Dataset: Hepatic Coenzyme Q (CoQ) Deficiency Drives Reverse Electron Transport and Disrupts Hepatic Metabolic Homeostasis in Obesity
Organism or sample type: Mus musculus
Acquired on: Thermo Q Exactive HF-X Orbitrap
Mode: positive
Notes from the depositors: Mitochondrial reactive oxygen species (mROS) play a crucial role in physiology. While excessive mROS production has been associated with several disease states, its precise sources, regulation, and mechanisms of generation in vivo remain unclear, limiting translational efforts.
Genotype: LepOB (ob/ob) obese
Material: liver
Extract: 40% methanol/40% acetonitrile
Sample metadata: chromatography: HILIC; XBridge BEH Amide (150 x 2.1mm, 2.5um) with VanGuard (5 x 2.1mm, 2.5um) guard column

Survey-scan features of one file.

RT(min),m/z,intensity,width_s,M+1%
6.30,186.996,2.2e7,6,4
6.30,128.954,8.4e6,8,1
6.30,351.002,6.1e6,5,7
6.30,433.005,4.3e6,5,10
6.30,173.079,3.1e6,9,5
6.30,292.960,3.1e6,6,5
6.30,226.988,2.8e6,6,4
6.30,262.982,2.6e6,10,7
6.30,515.008,2.2e6,4,-
6.30,344.985,1.7e6,6,8
6.30,374.963,1.4e6,5,-
6.30,456.966,1.1e6,5,-
6.30,538.969,8.9e5,4,-
6.30,426.988,7.2e5,6,13
6.30,250.949,6.7e5,6,-
6.30,284.972,5.2e5,6,-
6.30,332.952,4.2e5,6,-
6.30,508.991,3.8e5,6,-
6.30,316.921,3.0e5,6,-
6.30,480.927,3.0e5,4,-
6.30,398.924,2.8e5,6,-
6.30,202.969,2.7e5,8,-
6.30,393.209,2.5e5,8,17
6.30,392.990,2.1e5,4,-
6.30,176.041,2.0e5,4,-
6.32,261.131,5.3e6,31,10
6.32,305.157,2.5e6,11,11
6.32,180.979,1.9e6,28,4
6.32,349.183,7.9e5,10,18
6.32,302.974,3.5e5,10,9
6.34,179.035,4.5e6,5,4
6.34,162.009,1.7e6,8,5
6.36,217.105,7.7e6,40,8
6.36,234.918,3.5e5,11,-
6.36,222.005,3.4e5,39,-
6.36,220.971,2.8e5,40,-
6.36,274.910,2.1e5,10,-
6.36,168.946,2.0e5,11,-
6.38,134.019,5.2e5,6,-
6.38,132.077,4.6e5,5,-
6.40,146.093,1.6e6,8,5
6.40,90.056,8.0e5,8,4
6.42,162.113,7.9e7,9,8
6.42,184.095,2.4e6,8,8
6.42,163.110,2.8e5,9,-
6.45,162.150,2.8e5,9,-
6.45,162.075,2.3e5,9,-
6.49,247.058,3.6e5,8,5
6.51,132.102,2.5e5,7,7
6.55,162.009,2.3e5,14,-
6.57,118.087,1.0e7,8,5
6.57,100.076,1.6e6,6,4
6.57,87.045,7.1e5,8,4
6.57,129.066,2.0e5,8,-
6.64,74.097,2.2e5,21,-
6.66,88.076,3.6e5,23,-
6.68,173.079,2.4e6,56,6
6.75,90.056,1.1e6,6,3
6.75,74.097,2.1e5,43,6
6.77,207.088,2.9e5,11,9
6.77,168.123,2.2e5,60,-
6.79,88.076,5.2e5,8,-
6.79,217.130,3.2e5,8,11
6.83,175.108,2.6e5,9,-
6.83,241.030,2.3e5,10,5
6.85,114.092,2.7e6,196,-
6.85,151.097,1.6e6,36,-
6.85,381.079,7.2e5,7,13
6.85,288.075,4.5e5,8,7
6.85,100.113,3.6e5,41,-
6.85,137.108,2.9e5,49,-
6.88,365.106,5.3e6,7,13
6.88,122.082,9.2e5,11,4
6.88,360.150,5.9e5,7,12
6.88,325.113,3.3e5,7,12
6.92,406.132,2.4e5,8,15
6.95,76.040,4.8e5,8,-
7.01,104.071,7.3e5,7,4
7.01,87.045,2.8e5,7,-
7.05,244.075,2.3e5,7,9
7.07,121.967,1.3e6,59,3
7.07,283.084,6.4e5,9,11
7.07,261.102,2.1e5,7,12
7.09,120.066,4.3e5,13,4
7.12,233.915,1.5e6,145,-
7.12,235.913,1.3e6,143,-
7.12,237.911,2.8e5,120,-
7.14,188.007,5.8e5,146,-
7.14,134.081,2.4e5,7,-
7.18,146.118,5.6e6,8,7
7.25,521.126,2.8e5,10,-
7.27,130.050,3.3e7,12,0
7.27,147.077,3.2e7,12,0
7.27,169.059,1.2e7,11,6
7.27,84.045,4.4e6,12,5
7.27,151.048,2.9e6,10,5
7.27,152.032,2.5e6,11,6
7.27,131.053,1.9e6,12,2
7.27,191.040,1.9e6,12,5
7.27,148.080,1.8e6,12,2
7.27,359.091,6.4e5,11,11
7.27,315.127,4.3e5,10,10
7.27,337.109,3.9e5,10,11
7.27,226.050,3.0e5,12,-
7.27,167.022,2.4e5,10,-
7.29,185.032,9.4e5,11,6
7.29,527.143,5.7e5,10,15
7.29,101.071,4.6e5,9,5
7.29,148.073,2.6e5,12,8
7.30,144.982,2.3e7,53,4
7.30,103.956,5.2e6,33,2
7.30,177.112,2.8e5,59,-
7.32,131.962,5.4e5,36,-
7.32,133.960,2.5e5,49,-
7.37,186.009,1.3e6,116,7
7.39,88.076,4.7e5,11,-
7.41,448.143,5.3e5,9,14
7.43,296.066,1.7e6,12,7
7.46,280.092,1.5e7,10,8
7.48,258.110,6.6e7,8,9
7.48,537.195,1.0e7,8,16
7.48,160.133,8.4e6,9,0
7.48,104.108,5.3e6,8,5
7.48,161.137,7.2e5,9,4
7.48,515.213,6.8e5,6,18
7.48,794.298,6.6e5,5,24
7.48,221.019,4.3e5,10,-
7.48,553.169,3.5e5,8,21
7.48,184.074,2.5e5,8,-
7.48,259.108,2.4e5,8,-
7.48,304.176,2.1e5,10,20
7.48,336.087,2.0e5,8,-
7.50,189.124,2.2e5,5,19
7.58,151.097,1.4e6,36,-
7.58,131.962,3.3e5,38,-
7.58,104.993,2.6e5,20,-
7.60,88.076,4.8e5,16,-
7.60,106.050,3.4e5,12,-
7.60,100.113,2.9e5,63,-
7.71,122.082,3.9e5,13,-
7.78,216.064,2.2e6,8,5
7.78,238.046,8.5e5,8,5
7.78,198.053,7.8e5,8,5
7.78,385.130,5.9e5,8,14
7.78,260.028,3.6e5,8,6
7.80,114.092,2.5e6,29,7
7.80,122.082,3.8e5,5,-
7.80,365.106,2.9e5,9,13
7.82,212.053,3.5e5,11,8
7.82,190.071,2.1e5,11,-
7.87,74.097,2.1e5,10,-
7.89,248.113,1.8e6,9,10
7.89,123.965,3.8e5,9,-
7.89,104.993,3.2e5,9,-
7.91,203.053,7.8e5,9,6
7.96,148.061,7.3e5,8,5
8.00,176.103,7.5e5,9,6
8.00,198.085,7.4e5,9,6
8.00,159.077,6.9e5,9,5
8.11,234.918,2.1e5,45,-
8.13,290.160,5.6e5,8,14
8.13,74.097,2.2e5,5,7
8.13,786.166,2.1e5,6,27
8.15,122.082,3.4e5,6,-
8.15,137.108,2.2e5,21,-
8.18,128.954,1.0e6,29,-
8.18,88.076,4.3e5,5,-
8.24,175.072,2.3e5,5,-
8.26,239.149,5.7e6,224,-
8.26,262.129,4.5e6,5,11
8.26,344.228,1.1e6,401,-
8.26,388.254,4.5e5,135,-
8.26,327.201,3.9e5,283,-
8.26,214.007,3.2e5,9,5
8.26,177.112,3.1e5,160,-
8.26,367.122,2.6e5,5,-
8.28,148.061,1.3e7,5,5
8.28,195.123,6.4e6,217,9
8.28,130.050,5.4e6,4,6
8.28,276.145,2.7e6,5,13
8.28,84.045,1.6e6,4,5
8.28,192.025,9.3e5,8,5
8.28,102.056,7.3e5,5,4
8.28,133.086,6.1e5,108,-
8.28,227.034,3.0e5,6,9
8.28,170.043,2.8e5,5,-
8.28,361.060,2.3e5,5,-
8.30,146.981,6.2e6,6,4
8.30,114.092,2.5e6,8,6
8.30,365.106,2.4e5,12,12
8.30,176.067,2.3e5,5,-
8.33,121.967,9.7e5,25,-
8.33,666.133,2.3e5,6,22
8.35,104.993,3.9e5,50,-
8.35,74.097,2.3e5,15,-
8.41,178.993,4.0e5,8,-
8.41,200.975,2.0e5,8,-
8.45,262.982,2.7e5,41,-
8.47,180.979,5.0e5,38,5
8.49,128.954,9.3e5,36,-
8.51,306.155,1.2e6,5,13
8.56,141.005,2.3e5,67,10
8.56,162.076,2.2e5,5,-
8.60,261.145,3.9e6,5,11
8.60,134.045,6.1e5,10,5
8.60,131.962,3.4e5,58,-
8.74,200.023,7.0e5,53,8
8.77,198.089,2.9e5,8,-
8.82,158.013,1.0e6,88,-
8.82,560.079,3.7e5,6,-
8.82,129.103,2.3e5,119,-
8.91,348.070,3.9e6,7,10
8.91,370.052,5.1e5,6,9
8.91,392.034,2.0e5,6,-
8.98,156.077,2.5e5,9,-
9.01,173.021,2.0e6,7,3
9.01,98.985,1.2e6,7,-
9.01,195.003,5.4e5,7,-
9.01,216.985,2.1e5,6,-
9.03,122.082,8.5e5,71,4
9.03,88.076,6.4e5,96,-
9.06,114.092,3.3e6,108,7
9.08,664.117,5.8e6,6,22
9.08,332.562,1.4e6,6,21
9.08,149.023,5.8e5,103,-
9.08,686.099,4.8e5,7,26
9.08,130.050,4.2e5,14,5
9.08,147.077,3.5e5,14,6
9.08,74.097,2.4e5,62,-
9.08,205.086,2.0e5,121,-
9.08,542.069,2.0e5,6,-
9.10,123.056,1.9e6,7,6
9.10,306.075,4.4e5,19,-
9.10,177.033,3.6e5,19,5
9.10,276.119,2.3e5,6,-
9.13,608.089,1.2e6,7,18
9.13,204.087,3.3e5,7,-
9.13,630.071,2.2e5,6,17
9.20,325.043,2.5e6,7,8
9.20,347.025,5.3e5,6,8
9.20,97.029,4.9e5,7,-
9.20,100.113,4.4e5,108,-
9.20,213.016,2.7e5,6,-
9.20,369.007,2.0e5,6,-
9.22,170.058,2.7e5,7,-
9.24,212.043,3.8e5,4,-
9.27,128.954,6.5e5,43,-
9.34,405.010,1.4e6,8,9
9.34,584.089,1.1e6,7,16
9.34,589.045,3.9e5,8,-
9.34,239.002,3.8e5,12,-
9.34,567.063,3.0e5,7,13
9.34,281.049,2.6e5,10,-
9.34,422.036,2.2e5,8,12
9.49,164.930,2.0e5,24,-
9.51,142.948,2.8e5,20,-
9.58,151.097,1.5e6,108,-
9.58,142.027,3.6e5,8,-
9.58,324.059,2.2e5,8,9
9.63,631.150,2.2e5,7,18
9.72,364.065,5.7e5,7,12
9.74,219.005,2.4e5,7,-
9.81,74.097,2.3e5,30,-
9.84,229.088,3.2e5,7,15
9.86,281.048,2.8e5,12,-
9.91,674.073,3.7e6,11,23
9.91,428.037,1.3e6,11,11
9.91,696.055,4.6e5,12,25
9.93,144.982,4.1e7,22,5
9.93,103.956,9.8e6,21,2
9.93,121.966,2.7e6,24,2
9.93,186.009,1.5e6,27,6
9.93,613.159,1.0e6,11,22
9.93,133.960,5.2e5,17,-
9.93,254.071,4.5e5,47,13
9.93,145.979,2.9e5,25,-
9.93,307.083,2.3e5,11,22
9.97,131.962,1.1e6,17,-
9.99,233.915,1.5e6,25,-
9.99,235.913,1.4e6,25,-
9.99,237.911,2.9e5,71,-
9.99,669.079,2.4e5,21,39
10.01,262.051,2.9e6,10,5
10.01,286.087,3.2e5,10,10
10.04,184.073,3.4e7,12,6
10.04,367.139,2.9e5,7,17
10.04,74.097,2.6e5,10,-
10.06,206.055,3.9e6,12,5
10.06,284.033,2.9e5,10,-
10.08,225.208,3.6e5,156,-
10.08,222.029,3.4e5,10,-
10.10,88.076,5.8e5,8,-
10.12,128.954,4.0e5,10,-
10.17,89.060,6.4e5,214,-
10.17,137.108,2.5e5,119,-
10.19,168.123,2.3e5,131,10
10.21,359.125,2.2e5,118,-
10.23,144.982,2.1e7,26,4
10.23,103.956,4.2e6,19,-
10.23,233.915,1.3e6,128,-
10.23,235.913,1.2e6,127,6
10.25,151.097,1.6e6,315,-
10.25,121.967,1.5e6,167,-
10.25,217.105,1.3e6,157,-
10.25,186.009,1.2e6,128,-
10.39,225.207,3.6e5,218,-
10.41,233.150,5.1e5,7,10
10.79,128.954,9.0e5,285,-
10.91,399.145,6.0e5,28,-
11.23,173.079,1.0e6,159,6
11.47,508.003,3.2e5,17,12
12.50,133.086,5.8e5,322,-
12.57,242.642,3.8e5,10,23
12.72,116.071,8.3e5,18,5
12.72,133.097,7.1e5,18,5
12.72,115.087,3.6e5,18,5
12.84,156.077,3.1e6,96,6
12.87,110.072,7.0e5,93,5
12.92,175.119,9.4e5,20,6
13.22,246.181,5.5e6,11,12
13.49,100.113,4.3e5,300,-
13.57,161.129,3.1e5,10,7
13.67,147.113,2.2e6,21,6
13.67,130.087,1.4e6,21,6
13.67,84.081,3.0e5,19,5
13.67,169.095,2.4e5,22,-
13.72,129.103,2.2e5,35,-
13.79,191.139,2.7e5,23,10
14.06,292.202,2.0e5,41,-
14.96,189.160,7.2e5,51,10
15.33,97.992,4.4e5,108,-
15.41,158.013,2.1e6,216,4
15.41,138.968,2.0e5,138,19
15.43,140.002,1.0e7,59,4
15.43,181.029,3.4e6,91,6
15.43,180.979,4.8e5,59,5
15.43,74.097,3.3e5,320,-
15.43,218.034,2.9e5,21,8
15.43,143.995,2.2e5,31,-
15.45,262.982,2.0e5,104,-
15.47,114.092,4.1e6,321,-
15.47,98.976,2.4e6,24,2
15.47,88.076,7.6e5,322,-
15.47,161.129,6.4e5,17,8
15.50,200.023,1.6e6,20,7
15.50,122.082,9.4e5,273,-
15.50,121.967,6.8e5,15,-
15.50,100.113,4.3e5,7,-
15.50,158.997,4.1e5,18,6
15.50,177.007,3.0e5,21,-
15.59,114.092,4.4e6,10,-
15.59,104.071,2.1e5,166,-
15.64,88.076,8.3e5,17,-
15.66,123.056,2.5e5,31,-
15.66,194.118,2.2e5,351,-
15.83,281.048,4.4e5,148,-
15.83,74.097,3.2e5,7,-
15.83,128.954,2.6e5,6,-
15.94,263.038,2.4e5,145,-
16.25,239.002,1.6e6,148,-
16.75,122.082,8.5e5,146,-
17.20,238.099,3.6e5,496,-
17.23,114.092,4.5e6,266,-
17.25,88.076,8.7e5,186,-
17.49,100.113,5.1e5,207,-
17.49,115.095,3.1e5,176,-
17.60,123.056,2.7e5,132,-
17.79,371.316,2.6e5,11,19
17.82,391.284,2.3e5,13,29
17.94,137.108,3.0e5,613,-
18.88,188.007,4.1e5,103,-
19.09,121.967,7.0e5,212,-
19.09,254.071,2.3e5,111,-
19.15,146.980,3.0e6,175,-
19.15,233.915,1.3e6,76,8
19.15,186.009,9.2e5,105,-
19.15,276.940,2.9e5,69,9
19.18,144.982,6.4e6,179,-
19.18,173.079,1.6e6,153,6
19.20,274.941,3.2e5,65,-
19.20,237.911,2.5e5,70,-
19.23,179.035,2.7e5,36,-
19.52,130.159,4.2e5,45,8
20.26,178.123,1.2e6,23,11
21.39,102.128,2.0e5,21,8
21.46,129.102,3.3e5,14,6
21.70,297.202,5.0e5,23,12
21.70,253.176,2.3e5,44,12
21.72,267.968,4.2e5,15,6
21.74,179.035,3.1e6,21,4
21.84,198.989,2.6e5,42,-
21.93,88.076,2.8e5,6,-
